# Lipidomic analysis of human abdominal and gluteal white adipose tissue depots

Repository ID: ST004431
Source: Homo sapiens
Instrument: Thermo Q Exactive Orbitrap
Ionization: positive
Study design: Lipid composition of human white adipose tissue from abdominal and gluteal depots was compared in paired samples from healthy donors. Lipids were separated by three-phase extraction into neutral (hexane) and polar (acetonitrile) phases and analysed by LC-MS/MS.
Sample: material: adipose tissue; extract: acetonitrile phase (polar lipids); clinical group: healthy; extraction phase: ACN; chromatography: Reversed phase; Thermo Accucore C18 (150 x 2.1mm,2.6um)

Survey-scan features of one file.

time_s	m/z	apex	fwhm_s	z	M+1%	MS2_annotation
648	780.5907	3.9e6	19	1	46	C45H82NO7P [M+H]+
648	768.4948	2.3e6	13	1	42
648	726.4639	2.0e6	16	1	52
648	834.5237	1.3e6	16	1	59
648	794.5697	1.0e6	21	-	-	C45H80NO8P [M+H]+
648	736.5452	1.0e6	16	1	48
648	722.5306	9.5e5	13	-	-
648	802.5731	8.5e5	13	1	38
648	731.4929	6.8e5	11	1	40
650	610.1854	5.9e6	16	1	52
650	834.6014	2.2e6	16	1	50	C48H85NO8P+
650	674.5131	2.0e6	13	1	46
653	770.6057	2.6e7	19	1	46
661	744.5908	3.0e7	19	1	45
661	726.5404	8.8e6	27	1	45	C41H76NO7P [M+H]+
661	836.6167	3.7e6	27	1	52
661	748.5259	1.4e6	13	1	46
664	700.5287	2.6e7	13	1	43	C39H75NO7P+
664	722.5106	3.7e6	13	-	-	C39H74NNaO7P+
664	744.4965	1.2e6	16	1	46
666	756.5913	4.4e6	19	1	48	C43H83NO7P+
666	778.5717	8.9e5	16	1	58
666	824.5574	8.5e5	11	1	59
669	738.5446	4.5e6	16	1	49	C42H77NO7P+
669	760.5149	2.3e6	16	1	46
669	795.5734	2.1e6	19	2	88
669	760.6438	1.3e6	16	1	56
669	730.5751	9.8e5	32	1	44
669	760.6791	8.8e5	24	1	46
669	792.5545	8.5e5	8	1	49
669	840.5259	7.3e5	19	-	-
672	760.5864	3.5e8	19	1	47	C42H82NO8P [M+H]+
672	782.5675	5.2e7	19	1	48	C42H82NNaO8P+
672	850.5546	7.3e6	16	1	45
672	783.0691	4.0e6	13	1	21
672	798.5410	3.0e6	16	1	51
672	796.6201	2.8e6	19	1	47
672	771.5754	1.5e6	11	2	93
672	867.5458	1.5e6	19	1	54
672	918.5418	1.0e6	16	1	43
674	810.6011	8.4e7	19	1	51	C46H84NO8P [M+H]+
674	832.5831	1.2e7	19	1	50
674	807.5750	1.9e6	16	2	83
674	900.5711	1.6e6	16	1	44
674	770.0615	1.3e6	13	1	19
674	848.5581	8.0e5	13	1	41
674	704.5588	7.0e5	16	1	49
674	841.5288	6.3e5	19	1	56
677	734.5711	8.5e7	16	1	45
677	756.5533	1.1e7	19	1	44
677	537.3959	7.8e6	13	1	32
677	532.4406	5.3e6	16	1	36
677	515.4139	2.0e6	16	-	-
677	824.5368	1.4e6	13	1	48
677	560.4718	1.4e6	13	1	36
677	553.3701	1.1e6	16	1	42
677	772.5241	9.2e5	16	1	50
677	809.6509	7.0e5	29	-	-
679	752.5600	2.5e6	19	1	38	C43H79NO7P+
682	538.5205	1.5e6	13	1	38
682	560.5024	1.4e6	16	1	38
685	731.6080	1.5e7	19	1	44	SM 36:1;O2, C41H83N2O6P [M+H]+
685	744.5553	5.5e6	16	1	49
685	753.5891	1.9e6	16	1	45	C41H83N2NaO6P+
685	766.5366	8.8e5	16	-	-
688	714.5452	1.6e6	13	1	47	C40H77NO7P+
688	782.6038	8.1e5	19	1	43
690	786.6021	1.8e8	16	1	48	C44H85NO8P+
690	808.5831	3.3e7	13	1	48
690	718.5399	8.2e6	13	1	47
690	757.6239	5.7e6	16	1	46	C43H86N2O6P+
690	876.5707	3.8e6	13	1	48
690	824.5589	1.7e6	13	1	50
690	740.5216	1.3e6	16	1	42
690	779.6070	9.8e5	16	1	46
690	893.5633	8.0e5	16	1	47
690	797.5888	6.7e5	13	2	61
693	768.5559	3.0e7	11	1	48
693	790.5354	4.3e6	11	1	47
693	809.0842	1.5e6	13	1	26
693	812.5178	1.4e6	11	1	45
693	786.5425	9.0e5	16	1	47
696	748.5867	3.1e6	21	1	48	C41H82NO8P [M+H]+
704	752.5604	4.3e6	13	1	43
704	774.5452	6.9e5	13	1	51
706	848.2731	7.5e5	14	1	85
709	744.5566	1.1e7	14	1	46	C41H78NO8P [M+H]+
709	766.5372	1.9e6	14	1	44	C41H78NNaO8P+
709	776.5597	1.6e6	14	1	46	C45H79NO7P+
709	788.5185	7.2e5	11	1	40
709	844.6074	6.6e5	16	1	59	C46H86NO10P [M+H]+
712	812.6169	1.2e7	19	1	50	PC 38:3, C46H86NO8P [M+H]+
712	834.5988	1.3e6	19	1	50
714	537.5366	8.8e6	14	1	38
714	766.5737	4.5e6	29	1	46
714	816.5910	6.0e5	16	1	68
717	744.5914	3.6e7	19	1	47
717	684.2044	8.2e6	14	1	64
717	794.6064	6.8e6	22	1	51	PC O-38:5, C46H84NO7P [M+H]+
717	559.5184	4.8e6	14	1	38
717	774.6018	4.2e6	40	1	49
717	582.5944	1.6e6	14	1	41
720	733.6235	7.0e5	21	1	42
722	718.5763	9.8e6	21	1	44	PC O-32:1, C40H80NO7P [M+H]+
725	772.6212	6.1e6	24	1	48
728	728.5608	4.9e6	13	1	47	C41H79NO7P+
728	770.5711	2.2e6	13	1	50	C43H80NO8P [M+H]+
728	750.5427	8.8e5	13	1	48	C41H78NNaO7P+
728	818.5943	8.1e5	19	1	53	C44H84NO10P [M+H]+
730	740.5588	1.3e6	24	1	46
730	615.4975	7.6e5	13	-	-
733	752.5604	2.8e7	13	1	47
733	702.5449	1.4e7	13	1	44	C39H77NO7P+
733	746.6061	1.3e7	21	1	47
733	770.6064	1.1e7	19	1	48
733	774.5422	4.8e6	13	1	46
733	724.5269	2.5e6	13	1	42	C39H76NO7P [M+Na]+
733	679.4326	2.3e6	13	1	47
733	792.5889	2.1e6	16	-	-
733	778.5755	2.0e6	13	1	49	C45H80NO7P [M+H]+
733	796.5240	1.9e6	13	1	44
733	745.6242	1.5e6	16	-	-	C42H86N2O6P+
733	838.6331	1.5e6	16	1	49
733	589.4817	1.3e6	11	1	40
733	724.4911	7.7e5	11	1	48
733	717.3883	6.4e5	11	1	48
736	796.6216	2.5e6	32	1	46
738	800.6167	1.2e6	21	1	47	C45H87NO8P+
738	436.3432	1.2e6	355	-	-
738	758.6068	1.2e6	27	1	46	C43H84NO7P [M+H]+
741	720.5910	3.6e6	24	1	41	PC O-32:0, C40H82NO7P [M+H]+
744	429.2408	6.4e5	929	-	-
749	624.2376	7.3e6	14	1	62
749	814.6330	2.3e6	49	1	48	PC 38:2, C46H88NO8P [M+H]+
749	796.5859	8.5e5	14	1	47	C45H83NO8P+
749	615.4974	7.6e5	14	1	40
749	610.5419	6.3e5	14	1	37
752	728.5605	8.5e6	16	1	46	C41H78NO7P [M+H]+
752	750.5425	1.7e6	14	1	45	C41H78NNaO7P+
752	772.5223	7.2e5	11	1	42
755	811.6698	9.0e6	27	1	52	SM 42:3;O2, C47H91N2O6P [M+H]+
755	833.6520	1.0e6	24	1	52	C47H91N2O6P [M+Na]+
755	716.5607	6.5e5	19	1	47	PC O-32:2, C40H78NO7P [M+H]+
760	968.7121	7.0e5	16	1	64
763	788.6180	4.8e7	21	1	49	C44H87NO8P+
763	810.6001	5.4e6	24	1	48
763	942.6968	1.6e6	13	1	61
763	878.5877	6.5e5	21	1	52
771	762.6023	7.0e6	19	1	46	PC 34:0, C42H84NO8P [M+H]+
771	754.5767	1.9e6	16	1	49	C43H81NO7P+
773	785.5868	1.5e6	16	-	-
776	759.6394	1.6e7	19	1	46	SM 38:1;O2, C43H87N2O6P [M+H]+
776	781.6215	2.0e6	16	1	47	C43H87N2O6P [M+Na]+
779	746.5720	8.9e6	13	1	46
779	768.5531	1.6e6	13	1	46
779	807.6365	1.4e6	19	1	46	C45H89N2NaO6P+
779	790.5345	6.4e5	13	1	46
782	785.6548	1.1e7	22	1	49	SM 40:2;O2, C45H89N2O6P [M+H]+
787	548.5053	4.5e6	14	1	39
787	553.4606	9.4e5	14	1	40
787	576.5365	8.1e5	16	1	40
790	758.2237	6.5e6	11	1	74
790	569.4345	2.9e6	16	1	41
790	780.5917	1.2e6	14	1	40	C45H83NO7P+
790	384.2083	9.3e5	518	1	16
803	986.7235	5.8e5	14	1	63
809	772.6231	2.0e6	25	1	47	PC O-36:2, C44H86NO7P [M+H]+
812	565.5683	1.0e7	14	1	40
812	587.5501	7.0e6	16	1	39
812	610.6262	1.7e6	14	1	41
817	1108.7749	5.8e5	16	1	66
820	780.5917	7.9e5	16	1	49	C45H83NO7P+
820	617.5131	7.4e5	14	1	39
823	773.6553	3.5e6	22	1	45	SM 39:1;O2, C44H89N2O6P [M+H]+
823	730.5762	3.3e6	16	1	47	C41H81NO7P+
823	752.5584	7.7e5	16	1	45
825	698.2567	9.0e6	13	1	69
825	799.6707	3.9e6	24	1	51	SM 41:2;O2, C46H91N2O6P [M+H]+
836	813.6863	2.3e7	21	1	53	SM 42:2;O2, C47H93N2O6P [M+H]+
836	835.6680	2.7e6	19	1	52	C47H93N2NaO6P+
858	832.2418	2.6e6	14	1	79
858	827.7018	1.2e6	35	1	50
863	647.4600	2.1e7	14	1	47
866	787.6704	3.1e7	19	1	50
866	809.6521	3.8e6	19	1	49
895	772.2760	5.5e6	14	1	76
906	593.5996	2.7e6	16	1	42
906	615.5814	1.9e6	16	1	42
909	801.6865	8.2e6	21	1	50
909	823.6683	9.1e5	21	1	52
917	906.2618	7.3e5	13	-	-
917	907.2623	7.0e5	13	1	80
949	815.7020	1.1e7	24	1	51	SM 42:1;O2, C47H95N2O6P [M+H]+
949	837.6839	1.3e6	24	1	51
957	846.2944	3.4e6	13	1	80
1014	920.3137	2.3e6	11	1	93
1032	721.5795	1.1e6	16	1	46
1032	699.5975	9.9e5	16	1	43
1062	994.3324	1.6e6	13	1	98
1107	1068.3514	8.1e5	13	1	102
1115	844.7408	7.6e5	32	1	56	TG 50:4, C53H94O6 [M+NH4]+
1115	849.6959	6.2e5	32	1	57	C53H94NaO6+
1118	818.7249	1.1e6	27	1	57
1118	823.6803	9.1e5	21	1	55
1118	766.6933	6.3e5	24	1	60	TG 44:1, C47H88O6 [M+NH4]+
1123	792.7092	8.2e5	32	1	52	TG 46:2, C49H90O6 [M+NH4]+
1123	797.6646	6.7e5	32	1	55	C49H90NaO6+
1177	872.7718	3.0e6	32	1	60
1177	877.7270	2.4e6	32	1	62
1177	825.6958	2.3e6	30	1	57	C51H94O6 [M+Na]+
1179	820.7405	2.9e6	24	1	56	TG 48:2, C51H94O6 [M+NH4]+
1182	705.5838	1.4e6	16	1	47
1185	846.7560	4.0e6	24	1	59	TG 50:3, C53H96O6 [M+NH4]+
1185	851.7114	3.1e6	24	1	57	C53H96O6 [M+Na]+
1185	898.7876	2.1e6	19	1	60	TG 54:5, C57H100O6 [M+NH4]+
1185	794.7248	1.8e6	19	1	52
1185	903.7427	1.6e6	19	1	63	C57H100O6 [M+Na]+
1185	799.6800	1.4e6	19	1	51
1185	700.6287	7.5e5	16	1	46
1195	768.7091	6.2e5	16	1	52
1241	900.8024	6.7e6	16	1	62
1241	905.7576	4.8e6	16	1	64
1241	921.7318	8.7e5	16	1	64
1243	848.7713	8.9e6	16	1	59	TG 50:2, C53H98O6 [M+NH4]+
1243	853.7265	6.4e6	16	1	59	C53H98O6 [M+Na]+
1243	869.6999	1.0e6	16	1	66
1249	874.7870	1.1e7	16	1	60
1249	879.7422	7.4e6	16	1	63
1249	895.7159	1.4e6	16	1	58
1251	822.7558	4.0e6	14	1	56	TG 48:1, C51H96O6 [M+NH4]+
1251	827.7111	2.7e6	14	1	59	C51H96O6 [M+Na]+
1257	735.5403	9.2e5	14	1	48
1265	796.7405	1.1e6	16	1	52	TG 46:0, C49H94O6 [M+NH4]+
1265	801.6958	8.0e5	16	1	51
1273	862.7876	6.2e5	19	1	60	TG 51:2, C54H100O6 [M+NH4]+
1294	902.8190	6.7e6	13	1	62	TG 54:3, C57H104O6 [M+NH4]+
1294	907.7742	4.9e6	13	1	63	C57H104NaO6+
1294	923.7477	8.5e5	13	1	64
1305	876.8031	1.4e7	13	1	60	TG 52:2, C55H102O6 [M+NH4]+
1305	881.7583	1.0e7	13	1	61	C55H102O6 [M+Na]+
1305	897.7317	1.7e6	13	1	61
1316	850.7874	3.4e6	16	1	60
1316	855.7428	2.7e6	14	1	58
1332	824.7718	7.4e5	19	1	59
1332	829.7272	6.0e5	16	1	61
1366	904.8346	9.5e5	16	1	61	TG 54:2, C57H106O6 [M+NH4]+
1366	909.7901	7.9e5	16	1	64
1380	878.8188	7.8e5	16	1	65	TG 52:1, C55H104O6 [M+NH4]+
1380	883.7742	6.7e5	13	1	61	C55H104O6 [M+Na]+
1619	548.5051	6.9e5	433	1	38
1651	313.1440	1.0e6	873	-	-	C19H20O4 [M+H]+
1678	446.2759	1.1e6	1029	-	-	C22H40NO8+
1680	279.1597	1.3e6	804	-	-	C16H23O4+
1680	327.0786	1.2e6	799	1	23
1694	395.3644	7.2e5	1264	-	-	C24H47N2O2+
1694	369.1258	6.6e5	844	-	-	C21H22O4P+
1741	418.2444	1.1e6	1034	-	-	C20H36NO8+
1816	327.0087	1.2e6	782	-	-
1832	329.0057	1.2e6	791	-	-
1914	414.2705	2.0e6	983	-	-
1914	251.1859	7.9e5	1373	-	-	C12H27O5+
1917	335.1259	1.6e6	777	-	-
1917	441.2986	6.9e5	809	-	-
1925	352.8982	1.1e6	662	-	-
1941	413.2671	7.7e6	1142	-	-
1941	393.2991	8.8e5	1207	-	-
1951	301.1416	1.9e6	1013	1	18
1951	420.8858	1.7e6	305	-	-
1951	312.3630	6.2e5	1312	-	-
1954	488.8736	1.4e6	281	-	-
1954	304.3004	1.4e6	740	1	25	C21H38N [M]+
1954	326.3787	1.3e6	878	1	22
1954	556.8611	1.3e6	236	1	8
1954	624.8486	1.0e6	236	-	-
1954	692.8361	8.7e5	183	1	12
1954	447.9050	7.6e5	215	-	-
1954	760.8235	7.3e5	165	1	17
1954	515.8928	6.5e5	93	-	-
1954	828.8111	5.7e5	125	-	-
1957	804.8458	1.5e6	13	-	-
1957	736.8584	1.5e6	11	-	-
1957	940.8208	9.4e5	11	-	-
1957	256.9625	9.0e5	19	-	-
1957	668.8714	8.7e5	11	-	-
1957	270.9782	7.6e5	144	-	-
1957	423.1998	6.6e5	231	1	23
1957	451.2312	5.7e5	250	1	21
1957	460.9252	5.7e5	13	-	-
1959	430.9146	2.1e7	13	1	7
1959	362.9268	1.5e7	13	1	5
1959	498.9022	1.5e7	13	1	9
1959	566.8897	1.2e7	13	1	9
1959	634.8772	9.6e6	13	1	10
1959	702.8646	8.3e6	13	1	12
1959	770.8519	7.0e6	13	1	12
1959	838.8394	5.6e6	13	1	14
1959	906.8269	4.1e6	13	1	14
1959	974.8145	3.1e6	11	1	16
1959	294.9394	2.7e6	13	1	5
1959	1042.8022	2.3e6	13	1	17
1959	1110.7898	1.6e6	11	1	17
1959	872.8332	1.1e6	11	-	-
1959	446.8885	1.1e6	11	-	-
1959	1178.7776	1.1e6	11	-	-
1959	378.9008	8.1e5	11	-	-
1959	514.8763	8.0e5	11	-	-
1959	1008.8087	7.0e5	11	-	-
1959	582.8635	7.0e5	11	-	-
1959	273.1677	6.6e5	19	1	12
1959	650.8510	5.8e5	11	-	-
1962	300.8959	1.4e6	16	-	-
1962	436.8713	1.2e6	16	-	-
1962	368.8834	1.2e6	16	-	-
1962	504.8590	1.1e6	16	-	-
1962	572.8466	8.5e5	16	-	-
1962	640.8341	6.3e5	16	-	-
